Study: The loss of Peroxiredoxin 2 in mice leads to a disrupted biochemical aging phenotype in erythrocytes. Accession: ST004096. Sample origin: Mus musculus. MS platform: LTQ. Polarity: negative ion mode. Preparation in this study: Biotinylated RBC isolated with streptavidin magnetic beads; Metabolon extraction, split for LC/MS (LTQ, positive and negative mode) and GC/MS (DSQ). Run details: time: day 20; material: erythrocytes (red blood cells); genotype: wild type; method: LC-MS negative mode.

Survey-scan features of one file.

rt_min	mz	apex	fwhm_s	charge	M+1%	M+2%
5.84	779.1	1.4e4	9	-	-	-
5.84	794.5	1.0e4	3	-	-	-
5.84	845.5	9.3e3	3	-	-	-
5.84	579.7	8.0e3	6	-	-	-
5.84	410.5	6.9e3	18	-	-	-
5.84	202.2	6.9e3	3	-	-	-
5.84	610.8	6.4e3	4	-	-	-
5.84	796.7	4.9e3	3	-	-	-
5.85	661.8	9.5e3	6	-	-	-
5.85	716.6	9.2e3	8	-	-	-
5.85	645.8	8.4e3	10	-	-	-
5.85	676.1	7.8e3	4	-	-	-
5.85	465.1	7.0e3	4	-	-	-
5.85	338.4	7.0e3	23	-	-	-
5.85	217.2	6.2e3	13	-	-	-
5.85	535.6	5.8e3	2	-	-	-
5.85	607.5	5.7e3	4	-	-	-
5.85	653.6	5.1e3	6	-	-	-
5.85	204.2	4.7e3	24	-	-	-
5.85	816.6	4.5e3	6	-	-	-
5.85	501.5	4.1e3	7	-	-	-
5.85	370.5	3.8e3	5	-	-	-
5.86	459.4	1.4e4	4	-	-	-
5.86	300.7	7.9e3	3	-	-	-
5.86	442.2	6.4e3	3	-	-	-
5.86	452.4	5.7e3	4	-	-	-
5.86	688.0	5.5e3	3	-	-	-
5.86	321.5	5.3e3	3	-	-	-
5.86	385.4	5.2e3	9	-	-	-
5.86	273.2	4.1e3	4	-	-	-
5.86	902.8	3.5e3	3	-	-	-
5.86	537.6	1.2e4	4	-	-	-
5.86	819.7	1.2e4	5	-	-	-
5.86	677.1	7.5e3	8	-	-	-
5.86	302.4	6.4e3	10	-	-	-
5.86	371.3	6.2e3	8	-	-	-
5.86	688.7	6.1e3	2	-	-	-
5.86	402.2	5.7e3	6	-	-	-
5.86	696.2	5.1e3	4	-	-	-
5.86	495.5	3.7e3	3	-	-	-
5.86	521.5	3.4e3	2	-	-	-
5.86	630.6	3.3e3	3	-	-	-
5.86	703.8	3.0e3	4	-	-	-
5.87	233.3	1.2e4	8	-	-	-
5.87	847.3	1.1e4	18	1	74	-
5.87	375.4	9.2e3	8	-	-	-
5.87	437.4	8.4e3	3	-	-	-
5.87	247.3	5.6e3	8	-	-	-
5.87	639.4	5.5e3	3	-	-	-
5.87	492.3	4.0e3	8	-	-	-
5.87	838.6	3.7e3	3	-	-	-
5.87	597.1	3.4e3	8	-	-	-
5.87	501.0	3.4e3	4	-	-	-
5.88	153.2	1.2e4	20	-	-	-
5.88	721.5	1.1e4	4	-	-	-
5.88	816.1	9.1e3	2	-	-	-
5.88	519.7	8.7e3	9	-	-	-
5.88	780.3	7.7e3	9	-	-	-
5.88	695.2	6.0e3	3	-	-	-
5.88	412.2	4.3e3	4	-	-	-
5.88	840.6	3.5e3	4	-	-	-
5.88	361.4	3.4e3	5	-	-	-
5.88	733.6	2.9e3	5	-	-	-
5.88	772.9	2.5e3	3	-	-	-
5.88	460.4	8.6e3	6	-	-	-
5.88	379.4	7.5e3	4	-	-	-
5.88	681.7	6.4e3	11	1	51	-
5.88	310.5	5.9e3	10	-	-	-
5.88	408.3	5.7e3	6	-	-	-
5.88	354.2	4.6e3	2	-	-	-
5.88	852.4	4.4e3	2	-	-	-
5.88	485.3	4.2e3	3	-	-	-
5.89	407.4	1.2e4	9	-	-	-
5.89	400.3	1.2e4	15	-	-	-
5.89	413.0	7.9e3	8	-	-	-
5.89	680.6	7.6e3	6	-	-	-
5.89	678.7	6.0e3	3	-	-	-
5.89	355.2	5.9e3	3	-	-	-
5.89	411.5	5.6e3	7	-	-	-
5.89	657.2	4.7e3	3	-	-	-
5.89	391.1	4.1e3	5	-	-	-
5.89	597.7	3.0e3	6	-	-	-
5.89	543.8	2.4e3	2	-	-	-
5.90	481.4	1.3e4	3	-	-	-
5.90	397.3	1.2e4	6	-	-	-
5.90	659.3	1.1e4	2	-	-	-
5.90	690.7	1.1e4	5	1	48	-
5.90	464.3	7.0e3	8	-	-	-
5.90	376.3	5.5e3	7	-	-	-
5.90	224.2	5.3e3	17	-	-	-
5.90	705.6	5.2e3	5	-	-	-
5.90	358.2	4.2e3	3	-	-	-
5.90	391.6	4.1e3	3	-	-	-
5.90	676.7	9.0e3	10	1	65	-
5.90	336.5	6.3e3	3	-	-	-
5.90	794.8	6.1e3	3	-	-	-
5.90	387.5	5.1e3	4	-	-	-
5.90	360.4	5.0e3	18	-	-	-
5.90	665.7	4.9e3	4	-	-	-
5.91	828.4	1.4e4	4	-	-	-
